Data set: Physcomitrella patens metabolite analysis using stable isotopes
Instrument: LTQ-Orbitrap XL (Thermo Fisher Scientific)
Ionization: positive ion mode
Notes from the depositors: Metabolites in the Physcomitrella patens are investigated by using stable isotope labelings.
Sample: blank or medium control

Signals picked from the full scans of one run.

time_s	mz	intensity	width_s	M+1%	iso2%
263	158.003	2.7e5	15	-	-
270	151.035	6.2e4	10	-	-
273	167.013	1.0e5	7	11	-
275	151.035	1.2e6	9	5	12
275	152.036	1.4e5	12	-	-
275	169.046	8.2e4	12	10	12
275	111.010	5.5e4	12	-	-
275	122.532	4.4e4	12	-	-
275	197.041	4.3e4	7	-	-
275	272.942	4.1e4	12	-	-
278	110.009	4.4e5	9	3	15
278	182.985	3.1e5	27	-	-
278	141.959	2.6e5	14	3	-
278	167.013	2.1e5	9	5	-
278	125.986	2.1e5	9	-	-
278	171.992	5.1e4	12	-	-
278	111.020	4.6e4	45	-	-
278	181.988	3.9e4	9	-	-
278	140.962	3.8e4	9	-	-
282	171.149	1.1e5	38	-	-
285	204.027	7.0e4	190	-	-
287	158.003	2.6e5	28	-	-
287	163.133	5.5e4	43	-	-
290	141.959	2.2e5	27	-	-
295	182.985	2.4e5	42	-	-
298	141.959	2.0e5	39	-	-
298	191.954	3.9e4	103	-	-
306	250.051	4.4e4	72	-	-
308	201.993	4.7e4	31	-	-
311	158.003	1.8e5	10	-	-
313	122.925	6.0e5	8	-	-
313	206.886	2.2e5	8	-	-
313	290.847	1.7e5	8	-	-
313	190.912	9.4e4	10	-	-
313	124.923	9.3e4	10	-	-
313	106.951	9.0e4	10	-	-
313	429.240	8.7e4	18	25	7
313	201.089	4.6e4	13	-	-
319	175.119	1.3e5	10	5	-
324	158.961	2.5e5	42	7	-
324	158.003	1.9e5	41	-	-
324	304.150	1.1e5	10	12	-
329	232.980	1.6e6	15	5	3
329	186.956	1.3e6	7	4	1
329	158.961	7.3e5	10	2	-
329	227.983	2.9e5	13	5	-
329	303.884	2.8e5	10	-	-
329	199.988	2.6e5	13	4	-
329	111.020	1.8e5	13	-	-
329	184.986	1.7e5	13	-	-
329	191.954	1.3e5	15	-	-
329	279.004	1.3e5	18	-	-
329	209.964	1.1e5	15	-	-
329	233.980	1.0e5	13	8	-
329	149.956	1.0e5	10	-	-
329	230.985	1.0e5	15	3	7
329	163.940	8.8e4	10	-	-
329	184.961	8.5e4	13	-	-
329	112.018	7.3e4	7	-	-
329	135.945	5.6e4	10	-	-
329	236.939	5.2e4	13	-	-
329	258.887	5.2e4	13	-	-
329	201.008	5.1e4	10	-	-
329	260.975	4.9e4	13	-	-
329	145.930	4.8e4	13	-	-
329	250.991	4.5e4	18	-	-
329	156.966	3.9e4	13	-	-
329	204.967	3.9e4	13	-	-
334	186.956	7.0e5	8	8	1
334	112.018	4.0e4	8	-	-
336	343.124	6.2e4	12	13	-
336	360.150	5.7e4	12	14	-
339	147.076	1.5e5	12	-	-
339	279.988	9.2e4	12	-	-
339	252.144	8.3e4	10	-	-
339	321.014	8.3e4	14	17	-
339	275.053	5.7e4	12	-	-
339	414.046	4.7e4	10	-	-
341	134.045	3.8e5	7	5	-
341	159.025	1.6e5	11	-	-
344	147.076	2.1e6	6	5	-
344	104.107	1.4e6	9	5	-
344	184.073	1.2e5	11	4	-
346	104.107	1.1e6	11	7	-
346	134.045	5.1e5	9	4	-
346	141.959	1.9e5	43	-	-
346	147.079	3.6e4	11	-	-
350	120.066	1.1e5	9	-	-
350	172.956	6.7e4	9	-	-
350	252.108	5.5e4	11	-	-
355	148.060	1.0e6	10	5	-
355	163.060	1.6e5	7	6	-
355	134.081	5.0e4	9	-	-
355	270.967	4.0e4	9	-	-
357	294.003	9.2e4	12	-	-
357	200.044	6.8e4	17	-	-
357	451.030	5.4e4	10	-	-
357	138.512	5.0e4	24	-	-
357	275.009	3.7e4	12	-	-
357	279.048	3.6e4	15	-	-
359	414.046	5.7e5	17	10	2
359	198.097	5.6e5	12	5	1
359	298.062	3.5e5	15	19	-
359	163.060	2.8e5	12	3	-
359	279.988	2.3e5	22	-	-
359	385.092	2.3e5	17	12	7
359	388.094	1.9e5	12	29	-
359	145.050	1.8e5	17	4	-
359	208.030	1.7e5	20	13	-
359	159.025	1.5e5	20	11	-
359	343.124	1.3e5	15	11	-
359	171.149	1.0e5	85	-	-
359	228.544	9.5e4	15	16	-
359	290.076	8.3e4	15	-	-
359	380.108	6.2e4	10	23	-
359	478.126	5.5e4	10	-	-
359	846.309	5.1e4	10	28	-
359	251.034	5.0e4	22	-	-
359	151.039	4.6e4	22	-	-
359	323.977	4.3e4	20	8	-
359	199.025	4.1e4	17	-	-
359	405.098	3.7e4	20	-	-
362	280.995	1.3e5	22	6	2
362	594.109	7.3e4	15	16	-
364	180.087	2.2e5	10	5	-
364	127.039	7.2e4	17	-	-
364	434.187	3.7e4	10	-	-
364	289.092	3.7e4	12	-	-
367	325.113	5.4e5	17	13	2
367	505.176	2.7e5	12	17	3
367	487.166	1.8e5	12	19	-
367	150.020	9.8e4	20	11	-
367	326.011	6.3e4	15	-	-
367	203.053	4.1e4	17	-	-
367	451.110	3.8e4	10	29	-
369	684.256	4.0e5	12	26	5
369	204.087	2.9e5	10	6	-
369	361.078	4.1e4	10	-	-
372	177.062	7.3e4	13	-	-
374	158.003	1.5e5	10	-	-
377	279.004	5.8e4	15	-	-
377	191.954	5.1e4	18	-	-
377	209.964	4.2e4	15	-	-
377	276.970	4.2e4	30	5	-
379	141.959	1.8e5	27	2	-
379	250.051	4.6e4	15	-	-
384	522.203	1.4e5	12	18	-
384	116.071	1.1e5	12	-	-
384	160.097	5.7e4	10	-	-
387	360.150	5.5e6	14	14	2
387	325.113	1.6e6	12	13	2
387	702.266	1.4e6	12	26	7
387	343.123	1.3e6	12	13	1
387	1044.383	6.6e5	12	42	13
387	685.240	5.7e5	12	25	6
387	370.083	5.1e5	12	29	-
387	738.151	4.7e5	12	29	5
387	541.141	3.7e5	12	44	-
387	163.060	3.5e5	12	6	-
387	523.187	3.2e5	12	18	-
387	289.092	2.4e5	12	10	-
387	712.199	2.3e5	12	55	-
387	505.176	2.3e5	12	14	-
387	138.055	1.9e5	9	-	-
387	883.257	1.5e5	7	64	-
387	367.082	1.4e5	14	11	21
387	361.134	1.3e5	12	13	-
387	127.039	1.3e5	12	-	-
387	307.102	1.1e5	12	11	-
387	211.552	9.5e4	14	13	-
387	365.105	9.1e4	14	10	-
387	259.081	8.9e4	12	10	-
387	362.097	8.6e4	12	28	-
387	1386.499	7.9e4	7	54	-
387	1054.315	7.9e4	7	71	-
387	709.198	7.4e4	12	25	19
387	864.319	6.7e4	9	32	-
387	547.145	5.7e4	12	15	-
387	388.181	5.5e4	9	15	-
387	707.222	5.4e4	12	29	-
387	203.563	4.2e4	14	-	-
387	381.079	4.2e4	14	-	-
387	486.030	4.0e4	14	13	-
387	576.098	4.0e4	12	-	-
387	354.108	3.8e4	12	24	-
389	219.538	5.1e5	14	14	-
389	396.035	2.8e5	14	10	2
389	442.041	9.2e4	14	-	-
389	1080.268	8.6e4	12	57	19
389	533.155	6.9e4	12	39	-
389	1027.356	6.9e4	7	-	-
389	360.158	6.7e4	9	9	-
389	199.025	5.1e4	14	-	-
389	488.064	5.0e4	14	12	-
389	360.142	4.9e4	14	-	-
389	240.052	4.6e4	14	15	-
391	138.055	5.9e5	7	6	-
391	145.050	1.5e5	7	7	-
391	443.048	8.7e4	17	11	-
394	205.118	3.9e4	9	-	-
